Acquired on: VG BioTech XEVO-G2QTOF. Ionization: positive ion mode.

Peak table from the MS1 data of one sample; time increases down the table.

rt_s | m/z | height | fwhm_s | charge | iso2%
200 | 369.125 | 3.1e2 | 1 | - | -
200 | 369.115 | 4.4e2 | 1 | - | -
200 | 385.050 | 2.8e2 | 1 | - | -
200 | 110.019 | 5.8e2 | 2 | - | -
201 | 182.989 | 2.9e2 | 1 | - | -
201 | 110.021 | 3.7e2 | 1 | - | -
201 | 369.114 | 2.9e2 | 1 | - | -
201 | 174.970 | 3.1e2 | 1 | - | -
202 | 141.959 | 3.9e2 | 1 | - | -
202 | 664.113 | 3.8e2 | 1 | - | -
202 | 312.108 | 3.7e2 | 1 | - | -
202 | 387.126 | 6.1e2 | 2 | - | -
202 | 607.145 | 2.9e2 | 1 | 2 | -
202 | 404.158 | 5.2e2 | 1 | - | -
202 | 487.048 | 3.9e2 | 1 | - | -
202 | 369.121 | 3.8e2 | 1 | 1 | -
202 | 182.985 | 3.3e2 | 1 | - | -
202 | 664.100 | 4.5e2 | 2 | - | -
202 | 811.205 | 3.1e2 | 3 | - | -
202 | 665.112 | 3.6e2 | 1 | - | -
202 | 432.185 | 5.4e2 | 2 | 1 | -
202 | 409.109 | 4.0e2 | 3 | - | -
203 | 487.055 | 3.4e2 | 2 | - | -
203 | 441.047 | 5.3e2 | 2 | - | -
203 | 664.116 | 4.8e2 | 0 | - | -
203 | 441.052 | 3.0e2 | 1 | - | -
204 | 308.112 | 2.9e2 | 2 | - | -
204 | 182.987 | 3.4e2 | 1 | - | -
204 | 128.951 | 3.2e2 | 1 | - | -
204 | 130.965 | 6.2e2 | 2 | - | -
204 | 186.957 | 6.5e2 | 2 | - | -
204 | 182.984 | 3.2e2 | 3 | - | -
204 | 159.968 | 2.7e2 | 1 | - | -
205 | 158.001 | 2.8e2 | 1 | - | -
205 | 112.018 | 3.4e2 | 1 | - | -
205 | 419.699 | 3.2e2 | 1 | - | -
205 | 224.070 | 2.9e2 | 1 | - | -
205 | 175.149 | 3.5e2 | 1 | - | -
205 | 443.092 | 3.1e2 | 1 | - | -
205 | 123.118 | 3.6e2 | 1 | - | -
205 | 422.165 | 4.4e2 | 3 | - | -
205 | 356.120 | 4.2e2 | 2 | - | -
206 | 123.116 | 3.1e2 | 1 | - | -
206 | 443.098 | 3.7e2 | 1 | - | -
206 | 225.147 | 4.6e2 | 1 | - | -
206 | 179.069 | 3.7e2 | 2 | - | -
206 | 355.180 | 3.4e2 | 2 | - | -
207 | 177.056 | 3.1e2 | 1 | - | -
207 | 141.959 | 3.0e2 | 2 | - | -
207 | 443.094 | 3.4e2 | 1 | - | -
207 | 355.122 | 2.8e2 | 1 | - | -
207 | 130.967 | 4.9e2 | 3 | - | -
208 | 186.957 | 5.4e2 | 5 | - | -
208 | 425.084 | 6.7e2 | 2 | - | -
208 | 210.158 | 2.9e2 | 0 | - | -
208 | 130.047 | 2.8e2 | 1 | - | -
208 | 208.071 | 6.0e2 | 2 | - | -
208 | 158.003 | 2.8e2 | 1 | - | -
208 | 443.102 | 2.9e2 | 1 | - | -
208 | 404.161 | 4.8e2 | 1 | - | -
209 | 432.186 | 5.6e2 | 1 | - | -
209 | 175.039 | 3.4e2 | 1 | - | -
209 | 440.047 | 2.8e2 | 1 | - | -
209 | 239.063 | 2.8e2 | 1 | - | -
209 | 532.996 | 2.8e2 | 2 | - | -
209 | 226.079 | 2.7e2 | 2 | - | -
209 | 224.069 | 3.6e2 | 1 | - | -
210 | 437.081 | 3.9e2 | 1 | - | -
210 | 383.121 | 2.7e2 | 0 | - | -
210 | 452.038 | 3.0e2 | 1 | - | -
210 | 382.094 | 3.5e2 | 2 | - | -
210 | 401.130 | 3.4e2 | 1 | - | -
210 | 223.057 | 3.2e2 | 1 | - | -
210 | 401.118 | 5.0e2 | 1 | - | -
210 | 269.060 | 4.8e2 | 1 | - | -
210 | 177.079 | 3.6e2 | 2 | - | -
210 | 158.005 | 2.8e2 | 1 | - | -
212 | 208.069 | 6.5e2 | 3 | - | -
212 | 705.211 | 3.6e2 | 2 | - | -
212 | 238.078 | 3.4e2 | 2 | - | -
212 | 158.002 | 3.3e2 | 1 | - | -
212 | 392.072 | 4.2e2 | 1 | - | -
212 | 352.102 | 3.2e2 | 2 | - | -
212 | 175.040 | 3.1e2 | 1 | - | -
212 | 371.211 | 2.9e2 | 1 | - | -
212 | 355.113 | 3.3e2 | 1 | - | -
212 | 225.078 | 3.2e2 | 2 | - | -
212 | 442.129 | 3.1e2 | 1 | - | -
213 | 173.131 | 3.4e2 | 2 | - | -
213 | 149.097 | 4.7e2 | 1 | - | -
213 | 179.144 | 2.9e2 | 1 | - | -
213 | 135.117 | 3.4e2 | 1 | - | -
213 | 182.986 | 3.0e2 | 1 | - | -
213 | 443.145 | 2.8e2 | 1 | - | -
213 | 161.133 | 5.4e2 | 1 | - | -
213 | 227.164 | 5.7e2 | 2 | - | -
213 | 163.114 | 4.5e2 | 1 | - | -
213 | 173.136 | 2.8e2 | 0 | - | -
214 | 189.127 | 6.3e2 | 3 | 1 | -
214 | 210.160 | 3.5e2 | 2 | - | -
